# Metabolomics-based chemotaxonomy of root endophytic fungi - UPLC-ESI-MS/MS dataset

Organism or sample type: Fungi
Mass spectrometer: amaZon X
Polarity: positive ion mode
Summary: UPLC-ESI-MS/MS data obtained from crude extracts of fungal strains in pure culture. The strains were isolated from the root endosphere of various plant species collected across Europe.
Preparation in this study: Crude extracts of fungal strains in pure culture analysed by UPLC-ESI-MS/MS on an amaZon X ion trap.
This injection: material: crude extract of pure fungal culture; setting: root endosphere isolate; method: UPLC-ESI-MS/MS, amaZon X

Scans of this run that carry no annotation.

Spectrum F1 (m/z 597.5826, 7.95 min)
LARGE (> 10 %): [337.0208 / 509.1650 / 338.0669 / 339.0990 / 437.8660 / 510.2774 / 578.0640 / 546.5659 / 579.2429 / 549.3044]

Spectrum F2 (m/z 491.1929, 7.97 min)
LARGE (> 10 %): [473.0057 / 446.8816 / 461.9492 / 443.8977 / 444.8467 / 471.0555 / 447.8075 / 457.9011 / 371.0595 / 475.9413]

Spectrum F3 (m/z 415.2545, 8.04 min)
LARGE (> 10 %): [119.0597 / 294.9340 / 133.0225 / 276.9834 / 396.9727]
SMALL (≤ 10 %): [278.9753 / 258.9399 / 127.0127 / 246.9300 / 120.0737]

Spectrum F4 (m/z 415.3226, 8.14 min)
LARGE (> 10 %): [119.0823 / 294.9218 / 133.0052 / 396.9822 / 276.9556 / 120.0221]
SMALL (≤ 10 %): [258.8676 / 278.9474 / 127.0055 / 246.8537]

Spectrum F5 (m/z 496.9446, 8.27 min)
LARGE (> 10 %): [415.9706 / 415.1046 / 452.7142 / 393.1454 / 437.9909 / 459.0904 / 451.1299 / 235.8655 / 477.0853 / 453.8067]

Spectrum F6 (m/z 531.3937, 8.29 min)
LARGE (> 10 %): [514.1732 / 513.1948 / 496.1835 / 235.0275 / 512.2604 / 280.8967 / 495.1433 / 510.9938 / 415.8031 / 468.9226]

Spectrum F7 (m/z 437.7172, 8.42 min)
LARGE (> 10 %): [161.0497 / 302.9507 / 279.0572]
SMALL (≤ 10 %): [303.9998 / 168.9625 / 144.9874 / 151.1118]

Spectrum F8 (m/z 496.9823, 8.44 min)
LARGE (> 10 %): [479.0024 / 477.1862 / 415.9221 / 459.0513 / 454.9350 / 414.9310 / 480.2618 / 417.1127 / 233.1779 / 382.9980]

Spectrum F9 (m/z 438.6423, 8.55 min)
LARGE (> 10 %): [161.0343 / 302.9869 / 421.1410 / 279.1547 / 370.9888]
SMALL (≤ 10 %): [280.1888 / 223.2440 / 272.9356 / 393.1100 / 394.0543]

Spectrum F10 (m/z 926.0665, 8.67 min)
LARGE (> 10 %): [846.5928 / 845.5919 / 847.6780 / 666.5469 / 905.5184 / 865.7086 / 907.5444 / 482.1468 / 906.4061 / 844.7008]

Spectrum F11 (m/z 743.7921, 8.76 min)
LARGE (> 10 %): [713.3810 / 569.1655 / 714.3755 / 539.1241 / 567.1664 / 570.1587 / 509.1101 / 725.3501 / 513.1216 / 683.3915]

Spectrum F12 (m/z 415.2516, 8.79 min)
LARGE (> 10 %): [119.0085 / 395.0665 / 397.0718 / 278.9409 / 247.0128 / 133.0376 / 413.2099 / 294.9944 / 397.8637 / 398.1468]

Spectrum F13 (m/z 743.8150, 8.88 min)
LARGE (> 10 %): [713.3465 / 569.1743 / 539.1345 / 714.3951 / 570.1219 / 551.1315 / 393.9240 / 683.2880 / 725.3777 / 394.8934]

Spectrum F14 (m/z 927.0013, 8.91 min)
LARGE (> 10 %): [846.5937 / 768.5215 / 769.4860 / 847.5786]
SMALL (≤ 10 %): [847.3590 / 846.1477 / 844.6487 / 767.6152 / 847.7281 / 436.9847]

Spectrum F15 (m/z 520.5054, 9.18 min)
LARGE (> 10 %): [502.1665 / 183.9535 / 503.1603]
SMALL (≤ 10 %): [501.1842 / 500.1699 / 486.1062 / 442.9693 / 477.0731 / 314.9810 / 184.9683]

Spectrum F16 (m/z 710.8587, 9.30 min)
LARGE (> 10 %): [396.1716 / 508.3329 / 397.2065 / 380.1210 / 509.3081]
SMALL (≤ 10 %): [398.1273 / 381.1967 / 366.1921 / 510.4283]

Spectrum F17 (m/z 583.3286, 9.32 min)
LARGE (> 10 %): [540.9995 / 564.9927 / 541.9655 / 565.9868]
SMALL (≤ 10 %): [523.0153 / 542.9940 / 549.9329 / 567.0365 / 531.9708 / 524.0337]

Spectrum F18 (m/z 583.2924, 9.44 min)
LARGE (> 10 %): [540.9923 / 565.0057 / 541.9902 / 565.9845 / 375.0288]
SMALL (≤ 10 %): [522.9425 / 349.0132 / 549.9210 / 542.9624 / 531.9018]

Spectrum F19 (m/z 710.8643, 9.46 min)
LARGE (> 10 %): [396.1012 / 508.4064 / 693.2276 / 692.2249 / 691.4127 / 380.2039 / 398.1422 / 397.1400 / 509.3837 / 381.0993]

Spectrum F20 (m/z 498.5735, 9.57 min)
LARGE (> 10 %): [480.1995 / 481.2448 / 236.0312]

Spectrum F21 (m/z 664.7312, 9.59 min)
LARGE (> 10 %): [647.3126 / 350.9896 / 535.1770 / 648.2922 / 644.2470 / 277.0596 / 523.1998 / 491.1471 / 645.2811]
SMALL (≤ 10 %): [551.2336]

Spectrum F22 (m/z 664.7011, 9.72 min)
LARGE (> 10 %): [523.3682 / 647.3187 / 607.3294 / 551.2510 / 552.2423 / 524.3896 / 608.3248 / 646.3220 / 543.3427 / 645.2125]

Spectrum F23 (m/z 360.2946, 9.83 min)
LARGE (> 10 %): [342.0286 / 332.0474 / 343.0488 / 175.1138]
SMALL (≤ 10 %): [333.0338 / 177.0954 / 170.0009 / 185.9478 / 205.0717 / 203.1104]

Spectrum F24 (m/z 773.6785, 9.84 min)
LARGE (> 10 %): [743.2791 / 742.2803 / 609.1111 / 610.1079 / 713.2615 / 744.2883 / 413.9624 / 412.9531 / 725.2997 / 598.1669]

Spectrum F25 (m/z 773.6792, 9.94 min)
LARGE (> 10 %): [742.2931 / 743.2786 / 609.1494 / 610.1312 / 744.3199 / 713.3535 / 412.9302]
SMALL (≤ 10 %): [724.2880 / 413.9636 / 598.1199]

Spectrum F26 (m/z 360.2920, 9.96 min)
LARGE (> 10 %): [342.0349 / 332.0589 / 343.0491 / 175.0861]
SMALL (≤ 10 %): [333.0780 / 186.0123 / 177.0577 / 155.9731 / 205.1812 / 287.9889]

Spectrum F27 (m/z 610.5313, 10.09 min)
LARGE (> 10 %): [498.2693 / 480.2379 / 499.2460 / 481.2582]

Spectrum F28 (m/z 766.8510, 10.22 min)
LARGE (> 10 %): [749.4035 / 750.4204 / 291.0993 / 440.1113]
SMALL (≤ 10 %): [705.4074 / 335.1925 / 292.0114 / 299.0800 / 247.0662 / 441.0806]

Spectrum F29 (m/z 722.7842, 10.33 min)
LARGE (> 10 %): [705.3930 / 706.3984 / 291.0829]
SMALL (≤ 10 %): [335.0831 / 433.0696 / 617.2589 / 221.0757 / 299.0072 / 704.8682 / 397.0439]

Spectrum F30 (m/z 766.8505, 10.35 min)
LARGE (> 10 %): [749.4222 / 750.4337 / 440.1956 / 291.0524]
SMALL (≤ 10 %): [335.0275 / 299.0154 / 485.1239 / 623.2531 / 705.4036 / 397.0288]

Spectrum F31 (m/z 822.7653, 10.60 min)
LARGE (> 10 %): [804.4038 / 805.3256 / 716.3320 / 806.3384]
SMALL (≤ 10 %): [717.3533 / 645.3182 / 661.2691 / 764.3705]

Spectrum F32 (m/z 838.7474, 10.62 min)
LARGE (> 10 %): [790.3553 / 820.4171 / 821.3583 / 791.3659 / 804.3237 / 239.9902 / 805.4056 / 806.3840 / 807.4076 / 792.3267]

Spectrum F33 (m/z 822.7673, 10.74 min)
LARGE (> 10 %): [661.2599 / 384.0206 / 400.0155 / 645.2617 / 561.1723 / 804.3655 / 662.2491 / 385.0163 / 545.1912 / 802.3887]

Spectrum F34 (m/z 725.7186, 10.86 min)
LARGE (> 10 %): [435.1489 / 695.4269 / 423.1241 / 453.1493 / 405.1299 / 677.3898 / 707.4300 / 696.2763 / 436.1326]
SMALL (≤ 10 %): [694.6550]

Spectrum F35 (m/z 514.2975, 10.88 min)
LARGE (> 10 %): [496.1538 / 478.1638 / 497.1608 / 460.1538 / 479.1235]
SMALL (≤ 10 %): [468.1553 / 342.0340 / 450.0534 / 495.2204 / 291.9993]

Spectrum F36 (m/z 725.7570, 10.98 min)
LARGE (> 10 %): [435.1726 / 695.4005 / 423.1404 / 453.1478 / 405.1691 / 677.3028 / 696.2604 / 436.1012 / 707.4116 / 694.7131]

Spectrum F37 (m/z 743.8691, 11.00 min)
LARGE (> 10 %): [695.3917 / 435.1382 / 453.1530 / 725.4471 / 696.2145 / 436.1557 / 696.4695 / 423.1460 / 707.5057]
SMALL (≤ 10 %): [405.1749]

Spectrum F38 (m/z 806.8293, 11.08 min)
LARGE (> 10 %): [384.0189 / 645.2709 / 545.1516 / 646.2839 / 385.0276 / 265.9755 / 786.3699 / 546.2208]
SMALL (≤ 10 %): [284.0273 / 647.2661]

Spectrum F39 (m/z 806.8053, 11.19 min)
LARGE (> 10 %): [645.2675 / 384.0065 / 545.1379 / 384.9754 / 646.2521 / 265.9997]
SMALL (≤ 10 %): [546.1947 / 385.9734 / 647.2843 / 787.4376]

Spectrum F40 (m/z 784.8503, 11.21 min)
LARGE (> 10 %): [261.9873 / 243.9734 / 523.1201 / 361.9870 / 623.2354 / 541.1694 / 756.4150 / 234.0107]
SMALL (≤ 10 %): [245.0044 / 263.0370]

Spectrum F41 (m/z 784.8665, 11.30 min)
LARGE (> 10 %): [262.0110 / 244.0329 / 523.1075 / 362.0059 / 541.1072 / 756.4036 / 263.0069 / 234.0742 / 245.0289]
SMALL (≤ 10 %): [623.2110]

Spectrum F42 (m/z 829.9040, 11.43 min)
LARGE (> 10 %): [784.3922 / 785.3605 / 262.0097 / 244.0278 / 541.1721]
SMALL (≤ 10 %): [523.1310 / 540.7667 / 542.1551 / 262.9813 / 524.1262]

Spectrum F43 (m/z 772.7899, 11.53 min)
LARGE (> 10 %): [611.2968 / 384.0137 / 645.2740 / 350.0743 / 511.1780 / 612.2727 / 385.0114 / 266.0172 / 752.3900 / 545.1281]

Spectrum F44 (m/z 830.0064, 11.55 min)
LARGE (> 10 %): [784.3736 / 785.3405 / 244.0131 / 262.0249 / 541.1117]
SMALL (≤ 10 %): [750.4280 / 523.1777 / 824.4166 / 823.3772 / 756.3419]

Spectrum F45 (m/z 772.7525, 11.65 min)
LARGE (> 10 %): [384.0719 / 611.2753 / 645.2485 / 350.0615 / 511.1379 / 612.2656 / 545.1257 / 385.0372 / 266.0008]
SMALL (≤ 10 %): [646.2756]

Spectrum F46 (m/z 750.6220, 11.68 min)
LARGE (> 10 %): [631.4323 / 244.0279 / 261.9999 / 210.0995 / 632.3824 / 228.0594 / 722.4024 / 523.1298 / 489.1361 / 589.2759]

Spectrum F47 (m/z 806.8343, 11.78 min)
LARGE (> 10 %): [645.2639 / 383.9950 / 545.1609 / 646.2354 / 385.0069]
SMALL (≤ 10 %): [265.9622 / 546.1746 / 647.2998 / 402.0000 / 386.0263]

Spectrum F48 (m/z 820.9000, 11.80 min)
LARGE (> 10 %): [659.2905 / 398.0369 / 384.0186 / 660.2395 / 559.1426 / 399.0342 / 545.1562]
SMALL (≤ 10 %): [661.2625 / 399.9940 / 279.9809]

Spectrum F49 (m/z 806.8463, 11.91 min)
LARGE (> 10 %): [645.2646 / 384.0273 / 545.1645 / 646.2498 / 385.0250 / 265.9843 / 546.1361]
SMALL (≤ 10 %): [647.2865 / 284.0765 / 786.3909]

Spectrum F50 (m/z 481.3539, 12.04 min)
LARGE (> 10 %): [355.0442 / 356.0602 / 435.1100 / 283.0692 / 421.1344]
SMALL (≤ 10 %): [461.1131 / 436.1468 / 464.1679 / 462.1151 / 357.0796]

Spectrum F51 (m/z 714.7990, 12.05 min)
LARGE (> 10 %): [696.4062 / 640.3939 / 697.3520 / 641.4036 / 695.5129]
SMALL (≤ 10 %): [694.4594 / 666.4218 / 310.0102 / 433.1474 / 638.4519]

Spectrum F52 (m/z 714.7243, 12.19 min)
LARGE (> 10 %): [696.4175 / 640.3989 / 697.3817 / 641.3725 / 694.5263 / 433.1875 / 436.1161 / 668.3788 / 694.0684 / 695.4905]

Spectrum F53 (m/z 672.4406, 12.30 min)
LARGE (> 10 %): [410.0261 / 360.0499 / 410.9807]
SMALL (≤ 10 %): [342.0597 / 654.3876 / 636.3597 / 652.3501 / 392.0020 / 554.1064 / 423.9732]

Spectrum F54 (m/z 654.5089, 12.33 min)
LARGE (> 10 %): [636.3710 / 634.3550 / 381.1003 / 341.9921 / 635.3970 / 618.3928 / 635.0999 / 637.4007 / 381.9810 / 363.0272]

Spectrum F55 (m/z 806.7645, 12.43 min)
LARGE (> 10 %): [645.2715 / 384.0189 / 545.1578 / 646.2419 / 385.0074 / 265.9816]
SMALL (≤ 10 %): [786.4058 / 546.1861 / 647.2635 / 386.0286]

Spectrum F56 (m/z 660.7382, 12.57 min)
LARGE (> 10 %): [380.1755 / 381.1583 / 410.0175]
SMALL (≤ 10 %): [641.4158 / 642.4544 / 640.3703 / 378.1974 / 459.0909 / 489.1176 / 382.0586]

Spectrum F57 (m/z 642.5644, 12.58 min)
LARGE (> 10 %): [394.0092 / 409.9995 / 324.0011 / 524.1162 / 381.0242 / 346.9950 / 410.9955 / 351.0091 / 395.0185 / 625.3735]

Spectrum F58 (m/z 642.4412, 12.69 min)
LARGE (> 10 %): [409.9892 / 394.0419 / 381.0282 / 323.9713 / 346.9614 / 352.0380 / 381.9383 / 411.0128 / 625.4238 / 352.9454]

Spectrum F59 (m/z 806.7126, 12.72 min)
LARGE (> 10 %): [645.2693 / 384.0425 / 545.1712 / 646.2700 / 385.0312 / 266.0083 / 525.2900]
SMALL (≤ 10 %): [546.1801 / 786.4650 / 621.4191]

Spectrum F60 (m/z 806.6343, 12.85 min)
LARGE (> 10 %): [645.2947 / 384.0454 / 545.1470 / 646.2467 / 385.0241 / 265.9916]
SMALL (≤ 10 %): [785.4151 / 786.3652 / 525.2573 / 284.0039]

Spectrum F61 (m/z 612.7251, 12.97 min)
LARGE (> 10 %): [255.0844 / 283.1353 / 595.3177 / 284.1715 / 593.2326 / 592.2535 / 439.0825 / 576.4094 / 359.4093 / 370.9037]

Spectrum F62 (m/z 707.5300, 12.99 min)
LARGE (> 10 %): [435.1374 / 417.1385 / 689.4642 / 689.1147 / 399.1215 / 377.0777 / 405.1102 / 453.1456]
SMALL (≤ 10 %): [671.5078 / 269.0887]

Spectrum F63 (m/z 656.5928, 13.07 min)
LARGE (> 10 %): [410.0124 / 408.0468 / 410.9654]
SMALL (≤ 10 %): [409.0658 / 538.1500 / 424.0910 / 380.9857 / 381.9561 / 639.3542 / 323.9789]

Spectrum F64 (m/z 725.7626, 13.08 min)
LARGE (> 10 %): [435.1173 / 453.1530 / 707.4538 / 436.1384 / 423.1608 / 405.1753 / 454.1922 / 417.1069]
SMALL (≤ 10 %): [708.4890 / 677.3456]

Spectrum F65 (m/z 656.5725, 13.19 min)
LARGE (> 10 %): [409.9970 / 408.0441 / 411.0130]
SMALL (≤ 10 %): [409.0768 / 639.3704 / 423.9865 / 637.3516 / 352.0135 / 324.0202 / 638.4813]

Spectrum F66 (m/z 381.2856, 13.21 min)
LARGE (> 10 %): [363.0984 / 242.8967 / 213.0788 / 291.0843 / 339.0241 / 176.9595 / 163.0217 / 186.8039 / 123.1466 / 245.0842]

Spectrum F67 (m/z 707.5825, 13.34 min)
LARGE (> 10 %): [435.1086 / 689.4285 / 417.1527 / 504.1063 / 607.3017 / 399.1407 / 663.4021 / 453.1284 / 405.1247 / 671.4355]

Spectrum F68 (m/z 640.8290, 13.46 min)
LARGE (> 10 %): [283.1740 / 284.1495 / 620.3657]
SMALL (≤ 10 %): [621.2139 / 638.4203 / 255.0728 / 623.5261 / 603.3488 / 624.4405 / 620.6246]

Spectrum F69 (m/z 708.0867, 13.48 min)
LARGE (> 10 %): [435.0970 / 689.3808 / 417.1349 / 663.4546 / 436.0780 / 607.3668 / 690.5356 / 688.5821 / 399.1741 / 617.2942]

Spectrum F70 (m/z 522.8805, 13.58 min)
LARGE (> 10 %): [298.2570 / 270.2114 / 299.3040 / 271.1980]
SMALL (≤ 10 %): [268.1512 / 296.3278 / 477.0244 / 506.3191 / 401.1781 / 465.2995]

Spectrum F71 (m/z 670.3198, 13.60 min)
LARGE (> 10 %): [311.1882 / 283.1515 / 312.2044 / 409.9837 / 284.1899]
SMALL (≤ 10 %): [633.4504 / 422.0030 / 665.4858]

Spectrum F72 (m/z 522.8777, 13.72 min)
LARGE (> 10 %): [270.1628 / 298.2035 / 299.1627 / 463.0597 / 481.9220 / 504.2937 / 423.0545 / 350.9971 / 381.0423 / 404.8667]

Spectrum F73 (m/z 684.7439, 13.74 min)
LARGE (> 10 %): [409.9954 / 666.6600 / 411.0077 / 436.0400 / 667.6559 / 311.1867 / 681.6223]
SMALL (≤ 10 %): [283.1317 / 392.0049 / 649.6026]

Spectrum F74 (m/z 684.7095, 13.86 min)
LARGE (> 10 %): [666.6779 / 409.9903 / 667.6182 / 682.5181 / 436.0309 / 411.0667 / 665.3701 / 428.9079 / 597.2671 / 543.3581]

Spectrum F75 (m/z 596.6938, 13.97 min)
LARGE (> 10 %): [577.3717 / 326.9926 / 328.9717 / 383.1006 / 579.5153 / 576.2905 / 578.5732 / 223.0530 / 579.2592 / 317.0395]

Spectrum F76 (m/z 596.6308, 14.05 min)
LARGE (> 10 %): [577.2589 / 491.3655 / 340.9923 / 536.1957 / 250.9743 / 493.2926 / 393.1501 / 576.7504 / 514.0588 / 579.3525]

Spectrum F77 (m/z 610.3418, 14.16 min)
LARGE (> 10 %): [354.8794 / 355.8519 / 268.8139]
SMALL (≤ 10 %): [284.8743 / 594.1329 / 591.2616 / 370.9911 / 409.8262]

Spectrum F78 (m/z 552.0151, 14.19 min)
LARGE (> 10 %): [298.1967 / 535.2314 / 533.1686 / 227.0603 / 228.0218 / 299.2078 / 439.1362 / 339.0540 / 433.1622 / 534.7582]

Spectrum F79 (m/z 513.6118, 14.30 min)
LARGE (> 10 %): [496.1510 / 495.2211 / 326.9927 / 494.3439 / 511.1836 / 422.1160 / 261.0128 / 310.0179 / 186.1468 / 311.2404]

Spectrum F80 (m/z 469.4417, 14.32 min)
LARGE (> 10 %): [451.1220 / 270.0493 / 283.0636 / 426.1783 / 450.1951 / 291.8967 / 452.9593 / 265.1164 / 176.9594 / 452.1465]

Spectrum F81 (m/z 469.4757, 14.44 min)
LARGE (> 10 %): [451.1130 / 450.2362 / 282.9612 / 381.1341 / 449.4653 / 226.8628 / 257.1469 / 420.0218 / 310.8661 / 174.9652]

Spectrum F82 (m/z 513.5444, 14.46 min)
LARGE (> 10 %): [496.1436 / 478.1405 / 327.0769 / 495.1271 / 468.1047 / 460.0113]
SMALL (≤ 10 %): [450.1276 / 430.0291 / 324.0529 / 175.0511]

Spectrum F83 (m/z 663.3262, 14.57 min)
LARGE (> 10 %): [489.2097 / 607.3075 / 551.1649 / 552.2366 / 495.1364 / 405.1977 / 380.1300 / 533.2657 / 490.2496 / 531.1974]

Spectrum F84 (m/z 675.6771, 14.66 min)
LARGE (> 10 %): [541.2212 / 388.9748 / 418.9879 / 657.3228 / 658.3950 / 420.0344 / 542.2654 / 284.9337 / 645.3975 / 543.3545]

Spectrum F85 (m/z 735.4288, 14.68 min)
LARGE (> 10 %): [653.3510 / 501.2524 / 519.2205 / 654.3596 / 502.2118 / 385.1148 / 520.2126 / 653.9729]
SMALL (≤ 10 %): [655.3706 / 518.3195]

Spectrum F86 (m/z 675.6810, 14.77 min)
LARGE (> 10 %): [655.4557 / 541.2150 / 283.1237 / 666.3537 / 388.9326 / 543.1852 / 656.5370 / 657.5811 / 658.3815 / 515.2668]

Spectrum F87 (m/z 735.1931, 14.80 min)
LARGE (> 10 %): [654.3280 / 520.1002 / 732.6776 / 502.1773 / 723.8971 / 497.6781 / 711.4595 / 733.6348 / 501.0878 / 655.3704]

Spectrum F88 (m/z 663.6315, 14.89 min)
LARGE (> 10 %): [551.2255 / 607.3459 / 495.1552 / 608.3013 / 552.1998 / 496.1432 / 489.1843]
SMALL (≤ 10 %): [490.2532 / 405.0944 / 255.1152]

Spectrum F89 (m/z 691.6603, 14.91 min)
LARGE (> 10 %): [685.3904 / 686.4424 / 687.4958 / 688.5770 / 551.4830]
SMALL (≤ 10 %): [515.2759 / 549.3837 / 503.0620 / 565.2386 / 516.3025]

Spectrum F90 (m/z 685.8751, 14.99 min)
LARGE (> 10 %): [665.4025 / 477.8981 / 300.9956 / 362.0520 / 629.4617 / 515.2684 / 665.9328 / 597.2099 / 513.1782 / 428.8342]

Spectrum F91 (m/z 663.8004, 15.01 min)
LARGE (> 10 %): [607.3344 / 551.2208 / 495.1691 / 552.1626 / 608.2972 / 496.1464]

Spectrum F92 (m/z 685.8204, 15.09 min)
LARGE (> 10 %): [424.0575 / 601.4454 / 405.0529 / 531.2093 / 467.3029 / 665.9920 / 315.1528 / 654.2148 / 655.5845 / 602.6791]

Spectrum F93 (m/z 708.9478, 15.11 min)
LARGE (> 10 %): [663.4369 / 664.3485 / 607.3956 / 608.3646]
SMALL (≤ 10 %): [551.2957 / 552.2590]

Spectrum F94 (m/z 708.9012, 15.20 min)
LARGE (> 10 %): [663.4250 / 664.3469 / 607.3593 / 608.3569]
SMALL (≤ 10 %): [551.2369 / 552.2681]

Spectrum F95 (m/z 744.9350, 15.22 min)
LARGE (> 10 %): [663.4165 / 664.3832 / 607.3302]
SMALL (≤ 10 %): [608.3547 / 665.4327 / 739.6000 / 665.1915 / 741.4907 / 666.3109 / 609.4432]

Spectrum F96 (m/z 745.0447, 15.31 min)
LARGE (> 10 %): [663.4020 / 664.4474 / 607.3260 / 665.4841 / 488.1452]
SMALL (≤ 10 %): [463.1032 / 577.2782 / 609.2733 / 608.3935 / 457.0533]

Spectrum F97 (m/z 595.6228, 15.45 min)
LARGE (> 10 %): [577.3715 / 579.3927 / 575.4857 / 578.4184 / 578.0962 / 547.3187 / 576.4257 / 469.0609 / 551.1780 / 509.2009]

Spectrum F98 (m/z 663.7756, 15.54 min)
LARGE (> 10 %): [607.3136 / 551.2423 / 552.2415 / 608.3070 / 495.1440 / 496.1343]
SMALL (≤ 10 %): [579.3363 / 645.5630 / 565.1469 / 647.2966]

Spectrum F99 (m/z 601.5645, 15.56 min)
LARGE (> 10 %): [348.9700 / 415.0723 / 583.3982 / 350.0034 / 599.4435 / 531.3007 / 533.1497 / 459.1852 / 591.0560]
SMALL (≤ 10 %): [292.9692]

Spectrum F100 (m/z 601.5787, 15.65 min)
LARGE (> 10 %): [415.0541 / 583.1459 / 349.0348 / 416.1057 / 533.2709 / 582.5102 / 584.4068 / 583.5421 / 397.0530 / 565.3363]

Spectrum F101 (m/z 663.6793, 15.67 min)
LARGE (> 10 %): [551.2379 / 607.2920 / 495.1590 / 552.3065 / 608.3387 / 607.4290 / 432.1117 / 545.2721]
SMALL (≤ 10 %): [496.0329 / 549.2124]

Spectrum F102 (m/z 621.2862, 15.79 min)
LARGE (> 10 %): [619.3784 / 335.1561 / 336.0875 / 367.0987 / 368.1786 / 321.0423 / 603.3066 / 226.9311 / 439.2103 / 559.0844]

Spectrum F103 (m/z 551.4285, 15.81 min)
LARGE (> 10 %): [298.2301 / 466.8349 / 200.9331 / 213.9499 / 534.2017 / 228.9906 / 493.2413 / 485.2408 / 532.3550 / 428.8972]

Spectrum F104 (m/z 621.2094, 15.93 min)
LARGE (> 10 %): [619.3606 / 603.1631 / 604.3932 / 537.2598 / 603.3823 / 491.1278 / 363.8970 / 577.2472 / 308.9910 / 335.2139]

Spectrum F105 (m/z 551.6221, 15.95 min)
LARGE (> 10 %): [298.1546 / 465.1137 / 228.9035 / 393.0092 / 463.0533 / 365.0217 / 343.0529 / 231.1779 / 256.9912 / 406.9637]

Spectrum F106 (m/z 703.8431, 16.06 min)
LARGE (> 10 %): [569.2929 / 419.0487 / 570.3165 / 563.3964]
SMALL (≤ 10 %): [503.1400 / 684.2677 / 475.2245 / 701.3382 / 243.1122 / 684.4517]

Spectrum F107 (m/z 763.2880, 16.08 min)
LARGE (> 10 %): [681.4556 / 682.4111 / 683.3952]
SMALL (≤ 10 %): [680.9340 / 561.3050 / 748.2103 / 663.4183 / 562.2733 / 482.2945 / 480.1269]

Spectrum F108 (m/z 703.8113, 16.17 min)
LARGE (> 10 %): [563.4902 / 418.9740 / 701.3596 / 569.2667 / 503.1597 / 415.2059 / 685.2676 / 570.2539 / 445.0792 / 573.3467]

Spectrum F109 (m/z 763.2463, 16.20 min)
LARGE (> 10 %): [682.4025 / 480.1442 / 683.4494 / 663.3965 / 743.5771 / 281.1344 / 643.4785 / 482.2163 / 562.3173 / 352.2429]

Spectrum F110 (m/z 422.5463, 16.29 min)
LARGE (> 10 %): [336.1290 / 337.1411 / 134.0511 / 148.0214]
SMALL (≤ 10 %): [351.1450 / 323.0603 / 350.0625 / 296.0907 / 162.0225 / 338.1400]

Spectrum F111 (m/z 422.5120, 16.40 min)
LARGE (> 10 %): [336.0921 / 337.1180 / 350.1899 / 148.0254 / 134.0006]
SMALL (≤ 10 %): [322.1696 / 351.1009 / 195.0312 / 120.0946 / 376.8408]

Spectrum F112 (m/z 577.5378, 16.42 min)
LARGE (> 10 %): [575.2985 / 559.2634 / 413.2349 / 557.4796 / 558.5350 / 493.1086 / 393.0366 / 412.9913 / 405.0722 / 277.0693]

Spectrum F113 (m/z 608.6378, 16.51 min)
LARGE (> 10 %): [606.4049 / 227.0740 / 590.2762 / 438.1162 / 525.1591 / 198.9301 / 549.0224 / 561.0850 / 567.3970 / 186.1156]

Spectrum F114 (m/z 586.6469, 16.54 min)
LARGE (> 10 %): [530.2529 / 474.2028 / 475.2104 / 531.2687]
SMALL (≤ 10 %): [371.0746 / 418.1029 / 567.4352]

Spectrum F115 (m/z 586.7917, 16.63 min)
LARGE (> 10 %): [530.2969 / 474.1548 / 531.2291 / 371.0468 / 475.1089]
SMALL (≤ 10 %): [335.0815 / 371.8914 / 527.2718 / 541.2919 / 440.0545]

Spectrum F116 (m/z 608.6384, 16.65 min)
LARGE (> 10 %): [606.4504 / 354.8688 / 561.1877 / 334.9280 / 571.4948 / 551.0819 / 526.1473 / 418.9345 / 463.1779 / 340.9905]

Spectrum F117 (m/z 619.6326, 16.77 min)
LARGE (> 10 %): [457.1879 / 437.0974 / 227.1354 / 601.1731 / 349.2094 / 599.5092 / 603.1852 / 617.4232 / 365.9913 / 503.2029]

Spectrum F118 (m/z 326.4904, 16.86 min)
LARGE (> 10 %): [186.1534 / 187.1536]
SMALL (≤ 10 %): [184.1292 / 221.0216 / 125.0843 / 185.2090]
